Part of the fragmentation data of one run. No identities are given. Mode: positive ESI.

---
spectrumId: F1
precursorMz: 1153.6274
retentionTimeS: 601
mzs: [577.257, 577.319, 578.320, 579.322]
intensities: [4.1, 100.0, 90.9, 18.0]

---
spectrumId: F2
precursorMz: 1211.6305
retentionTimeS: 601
mzs: [577.315, 578.318, 579.321, 635.320, 636.325]
intensities: [100.0, 33.0, 8.5, 39.6, 17.1]

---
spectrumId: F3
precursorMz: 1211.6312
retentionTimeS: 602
mzs: [577.315, 578.318, 579.321, 635.321, 636.323]
intensities: [100.0, 43.4, 9.9, 48.9, 25.0]

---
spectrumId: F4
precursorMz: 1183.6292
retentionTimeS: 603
mzs: [576.308, 577.166, 577.315, 578.249, 578.314, 579.323, 599.300, 600.300, 603.454, 604.379, 604.457, 605.410, 606.410, 607.326, 608.328, 675.440]
intensities: [9.5, 5.6, 100.0, 4.7, 47.8, 15.2, 9.5, 4.0, 26.8, 4.9, 19.8, 5.5, 5.2, 12.6, 6.9, 5.2]

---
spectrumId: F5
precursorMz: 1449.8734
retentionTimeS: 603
mzs: [575.272, 577.314, 578.262, 578.317, 579.319, 580.320, 637.334, 871.559, 872.466, 872.571]
intensities: [4.8, 100.0, 14.0, 52.1, 10.2, 8.6, 5.2, 8.7, 4.4, 7.9]

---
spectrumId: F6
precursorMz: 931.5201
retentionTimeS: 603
mzs: [415.174, 460.224, 461.227, 471.235, 492.251, 519.242, 520.245, 521.247, 527.299, 533.254, 548.276, 549.280, 591.258, 592.265, 593.272, 594.284, 674.341, 675.349, 703.353, 729.357, 929.502, 931.520]
intensities: [18.9, 24.2, 11.0, 14.8, 18.8, 17.9, 100.0, 28.2, 18.3, 24.9, 46.1, 18.6, 8.8, 33.0, 37.0, 14.1, 12.7, 11.9, 10.6, 9.3, 21.9, 76.6]

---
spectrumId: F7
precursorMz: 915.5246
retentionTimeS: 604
mzs: [219.176, 267.123, 415.174, 416.177, 471.237, 472.235, 527.301, 528.302, 533.252, 563.227, 583.362, 592.265, 593.274, 594.282, 637.298, 675.365, 693.362, 694.367, 731.411, 749.425, 750.431, 915.529]
intensities: [18.4, 15.9, 100.0, 13.0, 75.6, 20.8, 68.6, 21.5, 27.1, 14.4, 15.5, 39.3, 35.6, 20.2, 23.6, 17.9, 39.3, 17.0, 16.7, 67.0, 24.7, 30.9]

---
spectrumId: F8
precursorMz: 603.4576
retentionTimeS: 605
mzs: [133.065, 146.100, 161.061, 163.073, 179.070, 187.146, 189.052, 197.083, 207.067, 225.073, 226.078, 249.109, 332.227, 351.276, 375.247, 411.277, 503.242, 533.247, 545.382, 561.417, 601.444, 603.457]
intensities: [6.8, 6.3, 8.1, 8.0, 11.4, 6.3, 18.8, 9.7, 11.7, 29.8, 7.1, 8.0, 5.9, 6.3, 10.2, 8.1, 5.9, 8.0, 6.3, 5.9, 5.9, 100.0]

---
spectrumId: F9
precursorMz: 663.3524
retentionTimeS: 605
mzs: [461.234, 462.235, 517.255, 533.255, 534.261, 535.267, 536.272, 537.271, 575.298, 576.302, 577.317, 578.319, 579.323, 621.305, 622.304, 663.352]
intensities: [4.1, 4.6, 4.3, 8.8, 8.1, 67.2, 21.8, 5.9, 8.8, 5.0, 75.1, 28.7, 4.3, 6.2, 3.7, 100.0]

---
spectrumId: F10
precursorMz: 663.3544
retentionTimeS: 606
mzs: [506.230, 517.258, 533.253, 534.261, 535.270, 536.273, 537.277, 575.301, 576.304, 577.317, 578.319, 579.322, 621.306, 622.310, 663.354]
intensities: [2.0, 2.7, 3.7, 4.8, 48.0, 18.7, 4.9, 6.7, 2.8, 48.1, 17.8, 4.7, 5.3, 2.1, 100.0]

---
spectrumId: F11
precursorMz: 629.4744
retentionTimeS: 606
mzs: [150.057, 158.102, 197.135, 215.115, 215.162, 276.200, 287.170, 313.250, 371.199, 375.249, 376.251, 452.300, 460.234, 537.318, 549.246, 567.227, 575.267, 595.500, 627.276, 627.399, 627.459, 629.474]
intensities: [6.5, 4.3, 5.0, 6.5, 6.5, 5.9, 6.0, 6.2, 6.7, 11.4, 13.8, 6.9, 4.8, 6.2, 4.8, 5.7, 5.5, 7.9, 6.9, 7.4, 11.2, 100.0]

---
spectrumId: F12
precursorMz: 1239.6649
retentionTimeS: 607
mzs: [575.300, 577.197, 577.315, 578.320, 579.326, 579.398, 580.324, 603.445, 605.386, 629.482, 629.594, 630.469, 635.316, 653.478, 655.492, 663.213, 663.281, 663.353, 664.358, 665.360]
intensities: [4.7, 5.2, 95.2, 79.5, 16.3, 4.7, 6.1, 6.4, 4.5, 5.3, 4.7, 6.3, 9.8, 5.0, 8.5, 5.7, 4.1, 100.0, 49.4, 12.7]

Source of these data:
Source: Alcyonacea (coral)
Mass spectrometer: maXis 4G
Preparation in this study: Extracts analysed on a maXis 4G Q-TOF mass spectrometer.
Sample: material: coral extract; method: maXis 4G, LC-MS/MS
Dataset: SIO coral
Tags: coral
